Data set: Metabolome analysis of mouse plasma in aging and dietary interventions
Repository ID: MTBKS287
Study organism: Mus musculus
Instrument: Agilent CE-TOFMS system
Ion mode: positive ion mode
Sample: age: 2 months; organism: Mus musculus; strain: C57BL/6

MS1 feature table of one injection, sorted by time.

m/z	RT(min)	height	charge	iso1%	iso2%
190.991	0.15	2.4e3	-	-	-
297.239	0.18	2.9e3	-	-	-
66.024	0.19	8.7e3	-	-	-
182.033	0.19	3.1e3	-	-	-
87.080	0.19	2.8e3	-	-	-
84.962	0.19	2.3e3	-	-	-
116.996	0.21	4.5e3	-	-	-
67.560	0.21	2.2e3	-	-	-
93.050	0.24	4.3e3	-	-	-
83.149	0.25	2.6e3	-	-	-
65.996	0.27	9.0e3	-	-	-
66.230	0.27	8.3e3	-	-	-
425.213	0.27	6.5e3	-	-	-
66.389	0.28	6.1e3	-	-	-
66.540	0.28	5.3e3	-	-	-
66.648	0.29	4.4e3	-	-	-
67.465	0.29	2.3e3	-	-	-
267.234	0.30	2.2e3	-	-	-
93.054	0.31	4.8e3	-	-	-
116.986	0.31	4.7e3	-	-	-
135.023	0.31	3.0e3	-	-	-
117.010	0.31	2.4e3	-	-	-
69.000	0.33	5.1e3	-	-	-
267.228	0.33	2.4e3	-	-	-
97.202	0.34	2.6e3	-	-	-
68.996	0.35	5.1e3	-	-	-
151.088	0.35	4.2e3	-	-	-
135.027	0.35	2.6e3	-	-	-
385.291	0.37	2.8e3	-	-	-
66.024	0.38	8.7e3	-	-	-
65.986	0.40	9.0e3	-	-	-
68.018	0.41	4.5e3	-	-	-
165.002	0.41	4.1e3	-	-	-
297.245	0.41	2.8e3	-	-	-
161.059	0.42	2.4e3	-	-	-
267.228	0.44	2.4e3	-	-	-
385.298	0.44	2.3e3	-	-	-
67.252	0.45	2.8e3	-	-	-
66.794	0.47	3.8e3	-	-	-
197.229	0.47	2.3e3	-	-	-
66.653	0.48	4.4e3	-	-	-
68.076	0.50	2.5e3	-	-	-
153.031	0.51	6.5e3	-	-	-
116.986	0.51	4.2e3	-	-	-
135.027	0.51	2.6e3	-	-	-
297.239	0.53	2.5e3	-	-	-
93.051	0.54	4.5e3	-	-	-
165.063	0.54	4.4e3	-	-	-
87.080	0.54	2.6e3	-	-	-
64.979	0.55	2.5e3	-	-	-
67.233	0.57	2.8e3	-	-	-
267.234	0.57	2.3e3	-	-	-
253.215	0.57	2.2e3	-	-	-
66.230	0.58	8.2e3	-	-	-
67.021	0.59	3.3e3	-	-	-
67.328	0.59	2.6e3	-	-	-
67.541	0.59	2.2e3	-	-	-
151.089	0.60	4.1e3	-	-	-
66.794	0.60	3.9e3	-	-	-
297.245	0.61	2.7e3	-	-	-
183.216	0.62	2.4e3	-	-	-
107.069	0.63	4.1e3	-	-	-
66.936	0.63	3.3e3	-	-	-
182.033	0.64	3.2e3	-	-	-
66.258	0.65	7.8e3	-	-	-
69.000	0.65	4.9e3	-	-	-
67.418	0.68	2.6e3	-	-	-
153.035	0.69	5.7e3	-	-	-
162.991	0.71	3.6e3	-	-	-
297.239	0.71	2.9e3	-	-	-
66.314	0.74	6.8e3	-	-	-
67.484	0.74	2.3e3	-	-	-
117.008	0.75	2.8e3	-	-	-
84.077	0.75	2.3e3	-	-	-
84.959	0.77	2.2e3	-	-	-
192.981	0.78	3.8e3	-	-	-
87.079	0.78	2.7e3	-	-	-
385.291	0.78	2.3e3	-	-	-
83.149	0.79	2.5e3	-	-	-
182.033	0.81	3.2e3	-	-	-
135.027	0.82	2.7e3	-	-	-
66.253	0.83	8.0e3	-	-	-
67.564	0.83	2.4e3	-	-	-
66.024	0.84	9.2e3	-	-	-
107.072	0.84	3.7e3	-	-	-
67.025	0.84	3.3e3	-	-	-
197.229	0.87	2.6e3	-	-	-
51.106	0.87	2.4e3	-	-	-
64.971	0.89	2.6e3	-	-	-
83.149	0.89	2.5e3	-	-	-
192.987	0.90	3.0e3	-	-	-
67.314	0.90	2.6e3	-	-	-
116.996	0.91	4.5e3	-	-	-
68.023	0.91	4.2e3	-	-	-
182.038	0.91	2.7e3	-	-	-
84.962	0.91	2.5e3	-	-	-
64.017	0.92	3.4e3	-	-	-
66.394	0.95	6.0e3	-	-	-
68.072	0.95	2.7e3	-	-	-
425.219	0.97	7.0e3	-	-	-
66.024	0.98	8.8e3	-	-	-
66.230	0.99	8.1e3	-	-	-
66.324	0.99	6.9e3	-	-	-
93.050	0.99	4.3e3	-	-	-
107.069	0.99	4.1e3	-	-	-
67.290	0.99	2.7e3	-	-	-
297.245	1.01	2.6e3	-	-	-
425.213	1.02	7.0e3	-	-	-
117.010	1.02	2.4e3	-	-	-
162.995	1.03	3.4e3	-	-	-
67.323	1.03	2.6e3	-	-	-
197.224	1.05	2.3e3	-	-	-
297.239	1.07	2.8e3	-	-	-
68.020	1.09	4.2e3	-	-	-
64.019	1.09	3.5e3	-	-	-
165.003	1.09	3.4e3	-	-	-
83.149	1.09	2.6e3	-	-	-
67.026	1.10	3.2e3	-	-	-
385.291	1.10	2.4e3	-	-	-
135.027	1.11	2.7e3	-	-	-
267.228	1.11	2.4e3	-	-	-
66.653	1.12	4.4e3	-	-	-
67.209	1.14	3.0e3	-	-	-
66.390	1.18	6.0e3	-	-	-
66.625	1.18	4.6e3	-	-	-
67.328	1.18	2.7e3	-	-	-
66.230	1.19	8.5e3	-	-	-
425.220	1.19	7.0e3	-	-	-
66.761	1.19	4.0e3	-	-	-
66.936	1.24	3.4e3	-	-	-
425.212	1.25	7.3e3	1	25	-
151.095	1.25	4.4e3	-	-	-
93.053	1.29	4.2e3	-	-	-
64.019	1.29	3.2e3	-	-	-
297.239	1.29	3.0e3	-	-	-
425.219	1.30	6.8e3	1	27	-
116.986	1.30	4.0e3	-	-	-
413.323	1.30	4.0e3	-	-	-
117.010	1.30	2.8e3	-	-	-
67.380	1.31	2.5e3	-	-	-
66.780	1.33	3.7e3	-	-	-
67.238	1.33	2.7e3	-	-	-
64.914	1.33	2.2e3	-	-	-
192.987	1.33	2.2e3	-	-	-
129.029	1.34	4.7e3	-	-	-
93.050	1.34	3.9e3	-	-	-
64.016	1.34	3.4e3	-	-	-
153.031	1.35	6.5e3	-	-	-
267.234	1.37	2.4e3	-	-	-
66.024	1.40	8.8e3	-	-	-
66.988	1.42	3.2e3	-	-	-
66.747	1.43	3.9e3	-	-	-
83.149	1.43	2.7e3	-	-	-
97.202	1.43	2.4e3	-	-	-
67.418	1.43	2.4e3	-	-	-
66.230	1.44	8.3e3	-	-	-
66.785	1.44	3.9e3	-	-	-
66.324	1.47	6.8e3	-	-	-
425.213	1.47	6.8e3	-	-	-
68.020	1.47	3.8e3	-	-	-
107.072	1.49	3.7e3	-	-	-
385.298	1.49	2.2e3	-	-	-
165.002	1.50	3.4e3	-	-	-
162.991	1.51	3.8e3	-	-	-
66.851	1.51	3.6e3	-	-	-
68.017	1.54	4.0e3	-	-	-
297.245	1.56	2.7e3	-	-	-
153.035	1.57	6.1e3	-	-	-
67.162	1.57	3.5e3	-	-	-
67.139	1.58	4.5e3	-	-	-
66.719	1.58	4.2e3	-	-	-
67.214	1.58	3.0e3	-	-	-
267.228	1.58	2.4e3	-	-	-
64.960	1.58	2.3e3	-	-	-
93.050	1.59	4.4e3	-	-	-
66.564	1.62	5.0e3	-	-	-
165.003	1.62	2.8e3	-	-	-
67.503	1.62	2.4e3	-	-	-
413.324	1.64	3.7e3	-	-	-
385.291	1.64	2.5e3	1	28	-
67.380	1.66	2.5e3	-	-	-
153.031	1.68	6.5e3	-	-	-
117.010	1.69	2.7e3	-	-	-
267.234	1.70	2.3e3	-	-	-
162.995	1.71	3.4e3	-	-	-
64.840	1.72	2.2e3	-	-	-
67.021	1.73	3.4e3	-	-	-
97.202	1.73	2.5e3	-	-	-
67.579	1.73	2.2e3	-	-	-
165.003	1.77	3.1e3	-	-	-
129.033	1.78	5.2e3	-	-	-
64.942	1.78	2.3e3	-	-	-
66.024	1.81	8.9e3	-	-	-
197.229	1.84	2.6e3	-	-	-
425.219	1.86	6.8e3	-	-	-
51.105	1.86	2.3e3	-	-	-
68.021	1.87	4.4e3	-	-	-
162.995	1.88	3.2e3	-	-	-
87.080	1.89	2.8e3	-	-	-
75.081	1.90	6.1e3	-	-	-
97.173	1.90	3.6e3	-	-	-
87.079	1.90	2.6e3	-	-	-
66.230	1.91	8.2e3	-	-	-
164.991	1.92	2.8e3	-	-	-
66.540	1.96	5.0e3	-	-	-
297.239	1.96	3.0e3	-	-	-
135.027	1.96	2.6e3	-	-	-
267.235	1.97	2.2e3	-	-	-
66.832	1.99	3.6e3	-	-	-
68.020	2.00	4.2e3	-	-	-
97.170	2.01	4.1e3	-	-	-
153.036	2.06	6.1e3	-	-	-
66.286	2.07	7.2e3	-	-	-
107.069	2.09	3.8e3	-	-	-
425.213	2.11	7.0e3	-	-	-
67.238	2.11	2.8e3	-	-	-
67.262	2.11	2.7e3	-	-	-
135.023	2.11	2.6e3	-	-	-
97.212	2.13	2.6e3	-	-	-
93.053	2.14	4.2e3	-	-	-
107.073	2.14	3.8e3	-	-	-
297.246	2.14	2.6e3	-	-	-
68.080	2.15	2.6e3	-	-	-
67.257	2.17	2.7e3	-	-	-
64.872	2.17	2.3e3	-	-	-
68.997	2.19	6.3e3	-	-	-
153.035	2.20	5.8e3	-	-	-
67.021	2.21	3.3e3	-	-	-
117.010	2.21	2.5e3	-	-	-
67.493	2.21	2.2e3	-	-	-
162.991	2.22	4.2e3	-	-	-
116.997	2.23	4.5e3	-	-	-
385.299	2.23	2.4e3	-	-	-
197.224	2.26	2.4e3	-	-	-
153.031	2.28	6.6e3	-	-	-
66.404	2.28	5.8e3	-	-	-
68.068	2.30	2.4e3	-	-	-
66.249	2.33	7.9e3	-	-	-
51.106	2.33	2.4e3	-	-	-
83.149	2.34	2.6e3	-	-	-
197.229	2.34	2.4e3	-	-	-
151.095	2.36	4.5e3	-	-	-
67.162	2.36	3.4e3	-	-	-
267.229	2.37	2.8e3	-	-	-
165.003	2.39	3.1e3	-	-	-
64.984	2.39	2.7e3	-	-	-
162.991	2.40	4.0e3	-	-	-
87.080	2.40	2.5e3	-	-	-
67.181	2.41	3.3e3	-	-	-
73.061	2.43	6.1e3	-	-	-
64.018	2.44	4.1e3	-	-	-
107.069	2.44	3.6e3	-	-	-
297.245	2.44	2.8e3	-	-	-
135.028	2.46	2.6e3	-	-	-
457.346	2.47	2.6e3	-	-	-
165.004	2.48	2.8e3	-	-	-
64.956	2.49	2.3e3	-	-	-
66.488	2.50	5.3e3	-	-	-
107.073	2.51	4.0e3	-	-	-
97.203	2.51	2.5e3	-	-	-
197.224	2.51	2.4e3	-	-	-
66.997	2.53	3.3e3	-	-	-
267.235	2.53	2.7e3	-	-	-
84.077	2.56	2.4e3	-	-	-
66.710	2.57	4.2e3	-	-	-
66.907	2.60	3.5e3	-	-	-
68.068	2.60	2.8e3	-	-	-
425.221	2.61	6.6e3	-	-	-
197.229	2.62	2.2e3	-	-	-
66.587	2.63	4.7e3	-	-	-
67.361	2.64	2.5e3	-	-	-
87.077	2.64	2.3e3	-	-	-
107.069	2.65	4.0e3	-	-	-
67.002	2.65	3.2e3	-	-	-
153.031	2.69	6.7e3	-	-	-
162.991	2.69	4.0e3	-	-	-
385.291	2.69	2.7e3	-	-	-
93.050	2.70	4.3e3	-	-	-
66.253	2.71	7.8e3	-	-	-
425.212	2.71	6.8e3	-	-	-
68.075	2.71	2.6e3	-	-	-
267.229	2.71	2.5e3	-	-	-
182.033	2.72	3.3e3	-	-	-
66.033	2.73	8.4e3	-	-	-
165.003	2.73	3.1e3	-	-	-
87.081	2.73	2.6e3	-	-	-
182.038	2.79	2.9e3	-	-	-
107.072	2.82	3.7e3	-	-	-
162.991	2.83	4.0e3	-	-	-
67.475	2.83	2.3e3	-	-	-
73.064	2.84	6.2e3	-	-	-
101.013	2.84	2.4e3	-	-	-
165.003	2.85	3.0e3	-	-	-
65.996	2.87	8.8e3	-	-	-
182.033	2.87	3.3e3	-	-	-
68.014	2.88	3.9e3	-	-	-
93.053	2.88	3.8e3	-	-	-
66.898	2.88	3.3e3	-	-	-
87.080	2.88	2.8e3	-	-	-
64.975	2.89	2.8e3	-	-	-
67.361	2.90	2.6e3	-	-	-
97.171	2.92	7.2e3	-	-	-
97.203	2.92	4.2e3	-	-	-
83.149	2.92	2.8e3	-	-	-
107.069	2.93	3.7e3	-	-	-
66.272	2.94	7.6e3	-	-	-
66.024	2.97	9.3e3	-	-	-
51.106	2.98	2.6e3	-	-	-
97.216	2.98	2.5e3	-	-	-
267.235	2.98	2.3e3	-	-	-
116.986	2.99	4.0e3	-	-	-
107.072	2.99	3.5e3	-	-	-
129.033	3.00	5.4e3	-	-	-
67.021	3.00	3.5e3	-	-	-
66.917	3.00	3.4e3	-	-	-
66.333	3.01	6.7e3	-	-	-
66.596	3.01	4.8e3	-	-	-
68.017	3.01	4.3e3	-	-	-
153.035	3.03	5.9e3	-	-	-
297.245	3.03	2.4e3	-	-	-
385.291	3.07	2.6e3	-	-	-
68.076	3.08	2.6e3	-	-	-
267.229	3.09	2.5e3	-	-	-
66.024	3.10	8.8e3	-	-	-
64.016	3.12	3.3e3	-	-	-
165.013	3.12	2.8e3	-	-	-
425.220	3.13	6.9e3	-	-	-
107.069	3.15	3.6e3	-	-	-
64.019	3.15	3.3e3	-	-	-
97.216	3.15	2.4e3	-	-	-
93.052	3.17	3.7e3	-	-	-
66.634	3.21	4.5e3	-	-	-
297.239	3.21	2.9e3	-	-	-
164.985	3.21	2.9e3	-	-	-
87.077	3.22	2.4e3	-	-	-
68.017	3.23	3.8e3	-	-	-
644.012	3.24	2.5e3	-	-	-
165.021	3.25	2.3e3	-	-	-
66.691	3.27	4.1e3	-	-	-
116.996	3.28	5.0e3	-	-	-
67.626	3.28	2.3e3	-	-	-
64.016	3.29	2.6e3	-	-	-
164.991	3.29	2.6e3	-	-	-
66.394	3.30	6.1e3	-	-	-
67.200	3.30	3.2e3	-	-	-
67.389	3.30	2.7e3	-	-	-
197.229	3.30	2.2e3	-	-	-
83.149	3.31	2.8e3	-	-	-
67.550	3.32	2.2e3	-	-	-
67.025	3.33	3.3e3	-	-	-
297.245	3.33	2.7e3	-	-	-
107.069	3.34	4.1e3	-	-	-
68.076	3.35	2.7e3	-	-	-
425.219	3.38	7.0e3	-	-	-
165.021	3.40	2.5e3	-	-	-
68.017	3.41	3.9e3	-	-	-
97.211	3.41	2.4e3	-	-	-
164.984	3.42	2.7e3	-	-	-
165.013	3.42	2.3e3	-	-	-
311.254	3.43	5.1e3	-	-	-
457.346	3.43	2.6e3	1	37	-
87.080	3.44	2.8e3	-	-	-
93.050	3.47	4.4e3	-	-	-
66.903	3.48	3.4e3	-	-	-
66.879	3.48	3.4e3	-	-	-
67.285	3.48	2.7e3	-	-	-
66.029	3.49	8.8e3	-	-	-
183.216	3.49	2.4e3	-	-	-
66.587	3.50	4.8e3	-	-	-
66.305	3.51	6.6e3	-	-	-
355.281	3.53	6.6e3	-	-	-
68.020	3.54	3.9e3	-	-	-
107.069	3.54	3.8e3	-	-	-
68.996	3.56	5.8e3	-	-	-
267.228	3.56	2.5e3	-	-	-
66.624	3.58	4.8e3	-	-	-
67.171	3.58	3.4e3	-	-	-
413.324	3.59	3.9e3	-	-	-
297.245	3.59	2.4e3	-	-	-
66.422	3.62	5.9e3	-	-	-
68.016	3.62	4.2e3	-	-	-
116.996	3.65	4.7e3	-	-	-
67.285	3.65	2.7e3	-	-	-
66.253	3.67	7.9e3	-	-	-
165.013	3.67	2.6e3	-	-	-
83.149	3.68	2.6e3	-	-	-
164.984	3.69	2.6e3	-	-	-
162.995	3.70	4.0e3	-	-	-
67.025	3.70	3.1e3	-	-	-
68.067	3.70	2.6e3	-	-	-
267.234	3.70	2.2e3	-	-	-
153.036	3.71	5.8e3	-	-	-
116.986	3.71	4.3e3	-	-	-
429.320	3.72	2.3e3	-	-	-
67.209	3.73	3.0e3	-	-	-
135.028	3.73	2.9e3	-	-	-
182.038	3.73	2.8e3	-	-	-
97.202	3.73	2.4e3	-	-	-
67.002	3.74	3.1e3	-	-	-
67.162	3.75	3.5e3	-	-	-
